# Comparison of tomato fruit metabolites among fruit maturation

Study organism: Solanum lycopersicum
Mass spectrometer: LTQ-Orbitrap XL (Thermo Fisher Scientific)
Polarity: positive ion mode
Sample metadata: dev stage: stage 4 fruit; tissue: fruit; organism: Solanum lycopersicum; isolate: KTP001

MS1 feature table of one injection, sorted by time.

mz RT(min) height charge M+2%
152.071 53.78 3.7e4 - -
171.102 53.82 4.7e4 - -
327.099 53.85 5.6e4 - -
577.785 53.85 3.5e4 - -
237.087 53.94 1.0e5 - -
199.299 53.94 7.1e4 - -
327.092 53.94 6.4e4 - -
577.890 54.06 3.5e4 3 -
601.471 54.12 3.4e4 - -
557.445 54.15 3.8e4 - -
219.211 54.20 6.1e4 - -
237.221 54.23 7.9e4 1 -
235.169 54.23 3.7e4 - -
327.082 54.26 4.5e4 - -
577.808 54.29 5.1e4 - -
424.363 54.32 1.4e5 1 -
469.393 54.32 5.1e4 - -
319.284 54.35 1.6e5 1 -
540.612 54.35 3.6e4 - -
407.337 54.38 5.9e4 1 -
275.258 54.41 5.3e4 1 -
284.018 54.41 5.2e4 - -
363.310 54.44 1.6e5 1 -
336.311 54.44 9.0e4 1 -
235.175 54.44 5.8e4 - -
577.980 54.44 3.4e4 - -
380.337 54.47 9.4e4 1 -
235.185 54.47 6.5e4 - -
578.000 54.54 3.4e4 - -
327.271 54.60 3.7e4 - -
327.089 54.66 6.4e4 - -
242.248 54.69 8.2e4 - -
327.095 54.72 6.6e4 - -
327.072 54.79 4.1e4 - -
235.169 54.82 4.1e4 - -
199.299 54.88 6.4e4 - -
1123.678 54.88 3.6e4 - -
327.123 54.94 4.7e4 - -
577.847 54.97 3.6e4 - -
235.186 55.03 4.9e4 - -
577.820 55.03 3.8e4 - -
577.907 55.03 3.6e4 - -
123.080 55.07 1.4e5 - -
235.175 55.07 7.3e4 - -
199.300 55.07 6.7e4 - -
378.045 55.07 3.5e4 - -
199.301 55.13 5.9e4 - -
327.104 55.13 5.6e4 - -
577.832 55.13 4.6e4 - -
327.094 55.22 5.0e4 - -
254.248 55.25 1.8e5 1 -
327.100 55.25 4.5e4 - -
192.066 55.28 4.9e4 - -
578.081 55.35 3.5e4 - -
199.296 55.38 8.2e4 - -
578.160 55.38 4.4e4 - -
578.134 55.44 3.7e4 - -
199.290 55.47 3.7e4 - -
578.007 55.47 3.6e4 - -
199.292 55.50 6.5e4 - -
327.105 55.50 6.5e4 - -
504.323 55.53 4.6e4 - -
327.114 55.57 3.6e4 - -
487.297 55.63 5.1e4 1 -
327.100 55.66 4.1e4 - -
578.001 55.66 3.6e4 - -
199.295 55.69 6.6e4 - -
327.091 55.69 4.2e4 - -
235.174 55.69 4.2e4 - -
577.777 55.69 3.9e4 - -
834.615 55.72 3.7e4 - -
577.826 55.78 3.6e4 - -
577.874 55.78 3.5e4 - -
235.177 55.84 7.0e4 - -
242.248 55.84 5.0e4 - -
790.589 55.87 1.3e5 1 11
336.326 55.93 1.1e5 - -
199.296 55.93 6.1e4 - -
577.978 55.93 4.1e4 - -
122.964 55.96 4.2e4 - -
206.081 55.99 4.3e4 - -
578.036 55.99 3.5e4 - -
577.896 55.99 3.4e4 - -
703.540 56.05 2.1e5 1 -
199.294 56.05 6.8e4 - -
368.316 56.05 6.8e4 - -
327.118 56.05 4.9e4 - -
578.163 56.05 4.6e4 - -
327.111 56.05 4.2e4 - -
195.088 56.08 1.5e5 1 -
104.107 56.08 4.0e4 - -
641.483 56.14 4.8e4 - -
811.418 56.17 8.1e4 - -
616.490 56.17 6.0e4 - -
685.510 56.17 4.1e4 1 -
572.464 56.19 5.1e4 - -
578.079 56.22 4.3e4 - -
403.233 56.22 3.8e4 - -
327.104 56.25 6.0e4 - -
239.149 56.28 8.5e4 - -
660.516 56.28 5.8e4 - -
553.431 56.31 7.2e4 - -
235.177 56.31 6.6e4 - -
577.819 56.37 3.7e4 - -
509.405 56.39 7.1e4 - -
597.457 56.39 6.4e4 - -
327.201 56.39 4.9e4 - -
371.228 56.39 3.6e4 - -
577.941 56.45 4.6e4 - -
528.438 56.51 4.5e4 - -
327.104 56.54 5.2e4 - -
578.172 56.54 3.7e4 - -
199.295 56.57 6.7e4 - -
370.332 56.57 5.2e4 - -
578.078 56.57 4.2e4 - -
283.175 56.60 7.3e4 - -
195.123 56.63 1.1e5 - -
263.237 56.66 1.3e5 1 -
465.378 56.66 1.2e5 - -
245.226 56.66 7.3e4 - -
327.098 56.66 5.3e4 - -
421.352 56.70 2.0e5 1 -
422.384 56.70 5.0e4 - -
577.922 56.70 3.6e4 - -
394.353 56.76 2.6e5 - -
199.296 56.76 6.0e4 - -
577.949 56.76 5.0e4 - -
577.895 56.76 4.9e4 - -
378.329 56.82 8.2e4 - -
151.097 56.86 1.6e5 - -
577.869 56.86 4.9e4 - -
577.800 56.86 4.2e4 - -
577.783 56.86 3.8e4 - -
351.330 56.89 3.7e4 - -
333.300 56.92 2.0e5 1 -
395.356 56.92 7.2e4 - -
378.358 56.92 4.8e4 1 -
577.904 56.92 3.9e4 - -
577.880 56.98 4.2e4 - -
350.326 57.01 1.5e5 - -
107.070 57.01 7.3e4 - -
289.274 57.04 4.3e4 - -
235.177 57.11 1.0e5 - -
199.297 57.11 7.1e4 - -
166.086 57.11 6.2e4 - -
578.030 57.11 3.6e4 - -
577.951 57.14 3.4e4 - -
158.003 57.17 1.6e5 - -
578.007 57.20 5.0e4 - -
199.297 57.23 6.2e4 - -
336.326 57.26 2.7e5 1 -
235.175 57.26 5.2e4 - -
578.242 57.33 3.9e4 - -
110.060 57.58 4.4e4 - -
280.263 57.61 8.8e4 - -
199.292 57.64 5.5e4 - -
268.263 57.70 1.5e5 1 -
235.175 57.77 5.2e4 - -
378.043 57.77 3.6e4 - -
199.295 57.93 6.1e4 - -
327.099 57.93 5.3e4 - -
641.271 57.96 3.8e4 - -
199.297 58.02 5.5e4 - -
235.176 58.05 7.3e4 - -
141.959 58.08 1.1e5 - -
127.039 58.11 1.5e5 - -
327.113 58.11 5.2e4 - -
131.053 58.24 3.9e4 - -
145.050 58.27 2.1e5 - -
577.927 58.27 5.1e4 - -
235.185 58.30 8.1e4 - -
235.176 58.30 6.0e4 - -
327.091 58.36 3.8e4 - -
182.985 58.40 8.5e4 - -
577.792 58.40 3.8e4 - -
199.293 58.43 7.2e4 - -
577.905 58.46 4.5e4 - -
578.015 58.46 3.8e4 - -
577.826 58.46 3.8e4 - -
577.854 58.46 3.7e4 - -
327.109 58.52 4.6e4 - -
804.604 58.59 8.9e4 1 14
535.271 58.62 3.7e4 - -
463.131 58.68 1.2e5 1 21
761.582 58.71 9.7e4 1 -
445.120 58.71 5.4e4 - -
327.082 58.71 4.1e4 - -
327.091 58.77 4.2e4 - -
311.294 58.87 3.4e4 - -
577.543 58.90 4.7e4 - -
199.288 58.93 6.2e4 - -
327.118 58.99 4.9e4 - -
199.282 59.02 5.5e4 - -
235.187 59.02 5.0e4 - -
577.827 59.02 3.6e4 - -
327.107 59.05 4.8e4 - -
212.092 59.12 5.6e4 - -
577.729 59.12 3.8e4 - -
577.904 59.12 3.8e4 - -
760.578 59.15 2.1e5 - -
